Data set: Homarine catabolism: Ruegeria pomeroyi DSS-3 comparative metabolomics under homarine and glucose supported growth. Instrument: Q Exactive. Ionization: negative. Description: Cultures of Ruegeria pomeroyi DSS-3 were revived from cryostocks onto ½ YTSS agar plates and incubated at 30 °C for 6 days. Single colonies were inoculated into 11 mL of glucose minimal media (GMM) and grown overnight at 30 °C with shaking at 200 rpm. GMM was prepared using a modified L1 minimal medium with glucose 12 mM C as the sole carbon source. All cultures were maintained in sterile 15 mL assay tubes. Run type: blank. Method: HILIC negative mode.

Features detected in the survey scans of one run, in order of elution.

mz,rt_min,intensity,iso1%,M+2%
214.0801,15.49,1.1e5,-,-
221.1542,15.49,4.3e4,-,-
116.0341,15.49,4.3e4,-,-
228.0695,15.49,3.4e4,-,-
72.9919,15.49,3.2e4,-,-
61.0166,15.52,8.7e4,-,-
61.0036,15.52,6.1e4,-,-
68.9945,15.52,5.4e4,-,-
139.9744,15.52,3.6e4,-,-
162.0776,15.52,3.4e4,-,-
133.0396,15.57,6.2e4,-,-
191.0932,15.57,5.2e4,-,-
119.0603,15.57,4.0e4,-,-
205.0725,15.57,3.8e4,-,-
158.0463,15.57,3.2e4,-,-
76.9901,15.58,4.4e4,-,-
280.9051,15.58,3.6e4,-,-
177.0773,15.60,9.4e4,-,-
146.0714,15.60,9.3e4,-,-
122.9664,15.60,8.7e4,-,-
198.0780,15.60,8.5e4,-,-
187.0618,15.60,7.1e4,-,-
160.0507,15.60,6.5e4,-,-
165.0772,15.60,5.5e4,-,-
200.0937,15.60,5.3e4,-,-
191.0568,15.60,5.2e4,-,-
210.0781,15.60,5.2e4,-,-
120.0192,15.60,4.4e4,-,-
185.0824,15.60,3.8e4,-,-
228.0886,15.60,3.6e4,-,-
131.0353,15.61,2.0e5,-,-
130.0399,15.61,1.9e5,-,-
133.0508,15.61,1.7e5,-,-
157.0510,15.61,1.6e5,-,-
147.0666,15.61,1.2e5,-,-
139.0503,15.61,5.7e4,-,-
135.0302,15.61,5.1e4,-,-
161.0823,15.61,4.7e4,-,-
160.0619,15.61,3.5e4,-,-
202.0728,15.63,6.9e4,-,-
61.0269,15.63,4.9e4,-,-
118.9258,15.63,3.6e4,-,-
126.0297,15.65,4.1e4,-,-
146.0237,15.65,3.4e4,-,-
214.0808,15.66,1.1e5,-,-
114.9329,15.68,6.5e4,-,-
148.0506,15.69,2.6e5,-,-
66.0085,15.69,1.8e5,-,-
107.0239,15.69,1.6e5,-,-
65.9973,15.69,1.6e5,-,-
124.0505,15.69,1.4e5,-,-
61.0167,15.69,1.2e5,-,-
111.0552,15.69,1.2e5,-,-
152.0456,15.69,8.2e4,-,-
67.0289,15.69,6.0e4,-,-
190.0728,15.69,6.0e4,-,-
69.0081,15.69,5.9e4,-,-
135.0553,15.69,5.9e4,-,-
108.0555,15.69,5.4e4,-,-
98.0347,15.69,4.8e4,-,-
94.0034,15.69,4.4e4,-,-
135.0665,15.69,3.8e4,-,-
204.0887,15.69,3.3e4,-,-
136.0505,15.71,2.5e5,-,-
163.0616,15.71,2.5e5,-,-
122.0348,15.71,2.3e5,-,-
98.0235,15.71,1.5e5,-,-
108.0191,15.71,1.2e5,-,-
121.0396,15.71,1.2e5,-,-
175.0617,15.71,1.2e5,-,-
149.0458,15.71,9.6e4,-,-
90.0085,15.71,8.3e4,-,-
193.0724,15.71,5.9e4,-,-
166.0613,15.71,5.9e4,-,-
178.0614,15.71,4.9e4,-,-
203.0933,15.71,3.7e4,-,-
238.8887,15.71,3.7e4,-,-
137.0458,15.71,3.6e4,-,-
244.9055,15.74,4.6e4,-,-
174.0665,15.74,4.5e4,-,-
228.0697,15.74,4.5e4,-,-
98.9655,15.76,4.9e4,-,-
234.9321,15.76,3.7e4,-,-
78.9578,15.77,5.8e4,-,-
184.0620,15.77,5.1e4,-,-
61.0047,15.77,4.5e4,-,-
118.9409,15.79,1.9e5,-,-
214.0803,15.79,9.6e4,-,-
77.9683,15.79,4.0e4,-,-
156.9956,15.79,3.2e4,-,-
61.0168,15.82,1.7e5,-,-
61.0019,15.85,1.2e5,-,-
121.0432,15.85,3.8e4,-,-
150.0298,15.87,3.9e4,-,-
176.9319,15.87,3.7e4,-,-
61.0168,15.88,9.6e4,-,-
151.0615,15.88,4.1e4,-,-
74.9925,15.91,2.1e5,-,-
117.9275,15.93,1.2e5,-,-
100.0028,15.93,4.8e4,-,-
67.0289,15.96,3.7e4,-,-
61.0271,15.98,4.9e4,-,-
191.0567,15.98,3.4e4,-,-
82.9597,15.99,4.3e4,-,-
120.0192,16.01,3.3e4,-,-
133.0396,16.06,6.7e4,-,-
108.0384,16.06,5.5e4,-,-
198.0780,16.06,4.3e4,-,-
129.0545,16.07,3.9e4,-,-
77.9683,16.07,3.4e4,-,-
61.0260,16.09,5.5e4,-,-
100.9844,16.12,1.8e5,-,-
226.8340,16.12,3.9e4,-,-
140.9645,16.14,1.0e5,-,-
139.9744,16.14,3.4e4,-,-
201.0774,16.15,4.5e4,-,-
235.9533,16.15,4.4e4,-,-
283.6296,16.15,3.2e4,-,-
228.9315,16.17,8.4e4,-,-
68.9945,16.17,3.6e4,-,-
122.0348,16.18,1.8e5,-,-
110.0236,16.18,4.1e4,-,-
112.0391,16.18,3.3e4,-,-
76.9901,16.20,4.0e4,-,-
61.0261,16.25,4.3e4,-,-
165.0184,16.26,1.4e5,-,-
162.9591,16.26,1.3e5,-,-
61.0036,16.26,5.5e4,-,-
103.0387,16.26,3.4e4,-,-
209.0086,16.28,2.9e5,11,-
84.0190,16.28,5.5e4,-,-
118.9257,16.28,3.3e4,-,-
194.9052,16.29,3.6e5,-,-
150.0299,16.29,5.5e4,-,-
76.9868,16.29,4.5e4,-,-
174.0665,16.29,4.2e4,-,-
256.8904,16.29,3.2e4,-,-
61.0165,16.31,1.3e5,-,-
194.9392,16.31,7.9e4,-,-
90.0085,16.31,7.8e4,-,-
199.1698,16.31,5.9e4,-,-
238.8886,16.31,3.2e4,-,-
185.0824,16.31,3.2e4,-,-
74.9925,16.33,2.1e5,-,-
61.1154,16.33,1.2e5,-,-
99.9245,16.33,5.4e4,-,-
143.9145,16.33,4.2e4,-,-
75.9933,16.33,3.6e4,-,-
156.0557,16.34,4.5e4,-,-
180.0771,16.34,3.9e4,-,-
82.9597,16.34,3.8e4,-,-
193.0724,16.34,3.3e4,-,-
132.0191,16.34,3.2e4,-,-
84.9894,16.36,5.0e4,-,-
188.9536,16.37,3.5e4,-,-
228.0887,16.40,4.7e4,-,-
158.0462,16.40,4.2e4,-,-
191.0932,16.40,4.2e4,-,-
110.0236,16.40,3.2e4,-,-
116.0242,16.42,5.5e4,-,-
235.9532,16.42,3.6e4,-,-
258.9209,16.44,3.8e4,-,-
115.0137,16.44,3.7e4,-,-
61.0362,16.45,6.0e4,-,-
221.1542,16.45,3.7e4,-,-
160.0507,16.47,6.8e4,-,-
185.0823,16.47,4.5e4,-,-
210.0780,16.47,4.5e4,-,-
108.0384,16.47,3.8e4,-,-
77.9683,16.50,4.7e4,-,-
61.0167,16.52,1.4e5,-,-
61.0266,16.52,4.8e4,-,-
228.0695,16.52,3.8e4,-,-
227.2013,16.52,3.3e4,-,-
155.9459,16.56,3.9e4,-,-
118.0399,16.60,2.5e5,-,-
144.0557,16.60,1.3e5,-,-
198.0780,16.60,9.7e4,-,-
202.0727,16.60,9.5e4,-,-
184.0621,16.60,5.8e4,-,-
120.0191,16.60,5.6e4,-,-
191.0567,16.60,5.3e4,-,-
119.0603,16.60,4.9e4,-,-
162.0776,16.60,4.7e4,-,-
178.0614,16.60,4.0e4,-,-
154.0612,16.60,3.7e4,-,-
156.9956,16.60,3.4e4,-,-
174.0776,16.60,3.4e4,-,-
131.0352,16.61,2.8e5,-,-
105.0446,16.61,2.7e5,-,-
122.0348,16.61,2.2e5,-,-
74.9925,16.61,2.1e5,-,-
133.0508,16.61,1.8e5,-,-
66.0085,16.61,1.8e5,-,-
138.0662,16.61,1.3e5,-,-
121.0396,16.61,1.2e5,-,-
149.0458,16.61,9.7e4,-,-
93.0081,16.61,9.5e4,-,-
160.0506,16.61,7.9e4,-,-
216.0885,16.61,6.8e4,-,-
